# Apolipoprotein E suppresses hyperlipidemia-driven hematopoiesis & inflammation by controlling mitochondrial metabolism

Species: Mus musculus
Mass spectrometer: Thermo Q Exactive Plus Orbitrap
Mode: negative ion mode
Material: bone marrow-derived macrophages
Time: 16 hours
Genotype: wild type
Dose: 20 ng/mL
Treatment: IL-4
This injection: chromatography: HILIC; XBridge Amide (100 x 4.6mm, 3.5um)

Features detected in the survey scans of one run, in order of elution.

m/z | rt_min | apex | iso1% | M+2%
96.9564 | 12.55 | 3.8e5 | - | -
143.0716 | 12.55 | 2.7e5 | - | -
216.9190 | 12.55 | 2.4e5 | - | -
260.8734 | 12.55 | 2.3e5 | - | -
348.9033 | 12.55 | 2.3e5 | - | -
272.9216 | 12.55 | 9.6e4 | - | -
156.9160 | 12.55 | 9.4e4 | - | -
276.8477 | 12.55 | 9.2e4 | - | -
96.9539 | 12.55 | 9.1e4 | - | -
276.9404 | 12.55 | 6.3e4 | - | -
61.0199 | 12.55 | 5.5e4 | - | -
238.8917 | 12.58 | 6.6e5 | - | -
194.9359 | 12.58 | 5.1e5 | - | -
330.8927 | 12.58 | 4.6e5 | - | -
176.9337 | 12.58 | 4.1e5 | - | -
232.8836 | 12.58 | 4.0e5 | - | -
175.9372 | 12.58 | 3.5e5 | - | -
254.9112 | 12.58 | 3.5e5 | - | -
96.9630 | 12.58 | 3.5e5 | - | -
196.8857 | 12.58 | 2.9e5 | - | -
253.9145 | 12.58 | 2.8e5 | - | -
168.0433 | 12.58 | 2.7e5 | - | -
154.9189 | 12.58 | 2.7e5 | - | -
336.8595 | 12.58 | 2.6e5 | - | -
96.9962 | 12.58 | 2.6e5 | - | -
96.9858 | 12.58 | 2.4e5 | - | -
218.9055 | 12.58 | 2.2e5 | - | -
254.8654 | 12.58 | 1.4e5 | - | -
300.0494 | 12.58 | 1.4e5 | - | -
312.9727 | 12.58 | 1.2e5 | - | -
260.9664 | 12.58 | 1.2e5 | - | -
195.0005 | 12.58 | 9.8e4 | - | -
96.9352 | 12.58 | 9.8e4 | - | -
285.0110 | 12.58 | 8.8e4 | - | -
119.0307 | 12.58 | 8.0e4 | - | -
254.9495 | 12.58 | 7.2e4 | - | -
139.0515 | 12.58 | 5.9e4 | - | -
97.1566 | 12.58 | 5.5e4 | - | -
256.9975 | 12.58 | 5.4e4 | - | -
195.9271 | 12.61 | 6.8e5 | - | -
176.9173 | 12.61 | 5.8e5 | - | -
97.9594 | 12.61 | 5.4e5 | - | -
405.9640 | 12.61 | 2.1e5 | - | -
427.9460 | 12.61 | 1.4e5 | - | -
266.9583 | 12.61 | 1.3e5 | - | -
198.9189 | 12.61 | 9.9e4 | - | -
246.9766 | 12.61 | 8.4e4 | - | -
338.9984 | 12.61 | 4.8e4 | - | -
329.9785 | 12.63 | 1.1e6 | - | -
272.9924 | 12.63 | 3.7e5 | - | -
194.9368 | 12.63 | 3.1e5 | - | -
269.0339 | 12.63 | 2.4e5 | - | -
351.9604 | 12.63 | 2.1e5 | - | -
198.9086 | 12.63 | 1.8e5 | - | -
345.9525 | 12.63 | 1.8e5 | - | -
96.9494 | 12.63 | 1.4e5 | - | -
268.9976 | 12.63 | 1.1e5 | - | -
243.0148 | 12.63 | 1.0e5 | - | -
367.9345 | 12.63 | 9.8e4 | - | -
258.9920 | 12.63 | 8.8e4 | - | -
241.2176 | 12.63 | 5.3e4 | - | -
176.9267 | 12.66 | 4.9e5 | - | -
289.9858 | 12.66 | 4.1e5 | - | -
519.0319 | 12.66 | 2.8e5 | - | -
287.0081 | 12.66 | 2.3e5 | - | -
541.0137 | 12.66 | 2.1e5 | - | -
562.9982 | 12.66 | 8.5e4 | - | -
118.9988 | 12.69 | 7.9e5 | - | -
210.0205 | 12.69 | 4.3e5 | - | -
210.1105 | 12.69 | 1.9e5 | - | -
130.0623 | 12.69 | 1.6e5 | - | -
267.9874 | 12.69 | 1.6e5 | - | -
279.0149 | 12.69 | 7.9e4 | - | -
865.1263 | 12.69 | 7.8e4 | - | -
199.1703 | 12.69 | 6.2e4 | - | -
215.0562 | 12.69 | 5.5e4 | - | -
288.0061 | 12.72 | 1.4e6 | - | -
247.9846 | 12.72 | 1.1e6 | - | -
211.0260 | 12.72 | 7.6e5 | - | -
445.0538 | 12.72 | 7.1e5 | 20 | -
231.0512 | 12.72 | 6.7e5 | - | -
145.0509 | 12.72 | 6.4e5 | - | -
632.1035 | 12.72 | 5.8e5 | 19 | -
314.0139 | 12.72 | 5.7e5 | - | -
654.0857 | 12.72 | 3.9e5 | - | -
459.0211 | 12.72 | 3.5e5 | - | -
465.0291 | 12.72 | 2.6e5 | - | -
113.0246 | 12.72 | 2.5e5 | - | -
289.9951 | 12.72 | 2.3e5 | - | -
174.7830 | 12.72 | 2.2e5 | - | -
308.0060 | 12.72 | 2.1e5 | - | -
133.0525 | 12.72 | 1.9e5 | - | -
176.9361 | 12.72 | 1.6e5 | - | -
292.0318 | 12.72 | 1.6e5 | - | -
179.0202 | 12.72 | 1.6e5 | - | -
154.9288 | 12.72 | 1.4e5 | - | -
676.0696 | 12.72 | 1.3e5 | - | -
481.0030 | 12.72 | 1.2e5 | - | -
209.7103 | 12.72 | 1.2e5 | - | -
133.0197 | 12.72 | 1.2e5 | - | -
